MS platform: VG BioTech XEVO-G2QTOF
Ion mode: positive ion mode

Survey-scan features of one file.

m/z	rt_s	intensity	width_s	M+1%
234.958	720	1.6e2	7	-
566.151	721	1.8e2	7	-
129.066	721	1.6e2	8	-
349.188	721	1.6e2	12	-
904.696	721	1.3e2	11	-
728.596	721	1.1e2	4	-
112.016	722	2.5e2	18	-
112.087	722	2.5e2	15	-
200.997	722	2.3e2	17	-
122.928	722	1.2e2	11	-
573.410	722	2.6e2	8	-
565.148	722	2.5e2	10	-
684.563	722	2.3e2	5	-
354.408	722	1.9e2	14	-
102.130	722	1.6e2	6	-
337.217	722	1.5e2	8	-
618.444	722	1.4e2	6	-
596.521	722	1.2e2	9	-
793.535	723	3.3e2	5	-
705.484	723	2.6e2	3	-
234.964	724	3.0e2	15	-
353.212	724	2.2e2	24	-
485.359	724	2.1e2	5	-
181.989	724	2.1e2	19	-
365.154	724	1.5e2	7	-
170.987	724	1.2e2	10	-
289.139	725	3.6e2	8	-
112.019	725	3.3e2	10	-
365.170	725	2.8e2	8	-
441.334	725	2.5e2	8	-
98.511	725	2.5e2	6	-
236.141	725	2.2e2	5	-
170.093	725	1.4e2	8	-
149.025	725	1.3e2	9	-
347.180	725	1.3e2	5	-
367.179	726	2.6e2	8	-
410.193	726	2.1e2	3	-
185.114	726	1.4e2	4	-
70.064	726	1.3e2	10	-
170.983	726	1.1e2	6	-
102.073	727	1.5e2	7	-
381.173	728	1.3e2	8	-
236.146	728	2.2e2	6	-
191.959	728	1.9e2	10	-
369.190	728	1.5e2	3	-
236.967	730	2.4e2	5	-
182.194	730	1.8e2	3	-
139.962	730	1.6e2	19	-
226.183	730	3.0e2	6	-
199.176	730	1.8e2	4	-
233.080	730	1.8e2	9	-
347.183	730	1.7e2	4	-
565.141	730	1.5e2	9	-
240.158	731	3.5e2	12	-
143.125	731	1.5e2	8	-
181.993	731	1.5e2	7	-
336.199	731	1.1e2	7	-
337.213	732	2.1e2	5	-
212.127	732	1.5e2	19	-
254.156	734	2.3e2	6	-
565.160	734	2.2e2	6	-
104.109	734	2.2e2	13	-
379.149	734	1.5e2	4	-
365.168	734	3.1e2	6	-
347.175	734	2.0e2	7	-
353.200	734	1.7e2	7	-
200.999	735	2.6e2	9	-
122.924	735	1.4e2	14	-
233.076	735	1.4e2	7	-
235.184	735	1.2e2	9	-
109.021	736	3.5e2	12	-
109.520	736	1.1e2	12	-
234.962	736	3.5e2	22	-
187.127	736	3.0e2	8	-
182.188	736	1.4e2	5	-
236.143	737	3.0e2	14	-
287.890	737	2.2e2	5	-
223.987	737	1.5e2	14	-
381.172	738	1.4e2	5	-
136.022	738	1.9e2	5	-
363.155	738	1.9e2	6	-
236.956	738	1.2e2	7	-
207.158	739	1.9e2	7	-
347.189	739	1.4e2	7	-
129.065	739	1.3e2	3	-
282.909	739	1.2e2	8	-
413.180	739	1.1e2	14	-
90.506	739	1.1e2	7	-
351.195	740	3.4e2	14	-
338.340	740	1.5e2	8	-
140.997	740	1.2e2	11	-
367.186	742	2.9e2	8	-
104.106	742	2.8e2	21	-
254.149	742	2.6e2	5	-
365.174	742	2.1e2	5	-
338.345	742	1.1e2	5	-
351.189	743	2.7e2	7	-
494.818	743	1.5e2	7	-
297.243	743	1.2e2	6	-
399.183	743	1.4e2	12	-
182.186	744	1.4e2	10	-
536.154	745	2.3e2	6	-
538.164	745	1.9e2	7	-
354.407	745	1.8e2	8	-
465.335	745	1.4e2	8	-
494.810	745	1.1e2	5	-
365.167	746	2.7e2	14	-
130.160	747	2.9e2	5	-
104.109	747	2.8e2	7	-
569.359	747	3.6e2	5	-
367.190	747	2.9e2	6	-
200.169	747	1.5e2	6	-
202.178	749	2.5e2	8	-
98.512	749	2.4e2	6	-
537.175	749	2.1e2	6	-
381.168	749	1.8e2	10	-
565.140	749	1.6e2	7	-
122.926	749	1.4e2	8	-
251.185	749	1.2e2	9	-
200.996	750	2.8e2	19	-
109.023	750	2.5e2	17	-
233.075	750	2.3e2	6	-
353.202	750	1.8e2	9	-
422.308	750	1.3e2	6	-
245.107	750	2.1e2	6	-
186.984	750	1.6e2	12	-
351.182	750	1.4e2	8	-
347.178	750	1.1e2	11	-
236.963	751	3.5e2	24	-
207.160	751	2.6e2	3	-
561.089	751	1.2e2	6	-
136.019	752	1.7e2	16	-
143.128	752	1.4e2	5	-
223.984	752	1.2e2	6	-
235.181	753	1.9e2	11	-
103.954	754	1.2e2	7	-
146.984	755	2.9e2	7	-
236.139	755	2.6e2	7	-
198.146	755	1.7e2	9	-
154.122	755	1.5e2	8	-
233.081	755	1.5e2	7	-
100.072	755	1.4e2	9	-
170.986	755	1.2e2	7	-
130.155	757	3.3e2	7	-
367.182	757	2.9e2	10	-
187.125	757	2.0e2	7	-
212.125	757	1.3e2	7	-
88.509	757	1.3e2	6	-
234.963	758	3.5e2	5	-
565.156	758	2.7e2	9	-
351.191	759	3.3e2	12	-
381.175	759	2.2e2	4	-
129.064	759	1.4e2	7	-
182.185	759	1.2e2	7	-
565.143	760	2.5e2	3	-
494.811	761	1.4e2	7	-
212.130	761	1.3e2	12	-
70.066	762	1.7e2	7	-
102.094	762	1.2e2	5	-
337.206	762	1.1e2	8	-
363.154	763	2.0e2	6	-
422.293	763	1.3e2	9	-
349.177	763	3.7e2	8	-
189.960	763	1.6e2	16	-
367.187	765	2.6e2	4	-
200.991	765	2.5e2	6	-
122.926	765	1.3e2	6	-
139.962	767	2.7e2	8	-
90.006	767	1.1e2	37	-
140.962	768	3.5e2	4	-
137.965	768	3.5e2	5	-
154.966	768	3.5e2	7	-
117.958	768	3.0e2	4	-
92.503	768	2.8e2	3	-
92.003	768	1.8e2	4	-
113.516	769	1.5e2	7	-
183.962	770	2.5e2	8	-
176.953	770	2.2e2	4	-
140.953	770	2.0e2	9	-
98.961	770	1.9e2	5	-
125.963	770	1.7e2	8	-
199.986	770	1.6e2	6	-
130.011	771	1.5e2	5	-
231.946	771	1.4e2	4	-
285.910	771	1.2e2	9	-
158.000	771	2.3e2	4	-
170.963	771	1.7e2	4	-
81.521	771	1.5e2	6	-
161.981	771	1.3e2	8	-
224.987	772	2.3e2	6	-
108.959	772	1.4e2	7	-
159.964	774	1.6e2	5	-
176.953	774	2.2e2	3	-
140.949	774	2.8e2	3	-
144.978	774	1.3e2	4	-
166.987	774	2.0e2	4	-
158.006	774	1.7e2	6	-
172.953	775	2.6e2	1	-
184.979	775	3.7e2	1	-
199.972	775	1.3e2	2	-
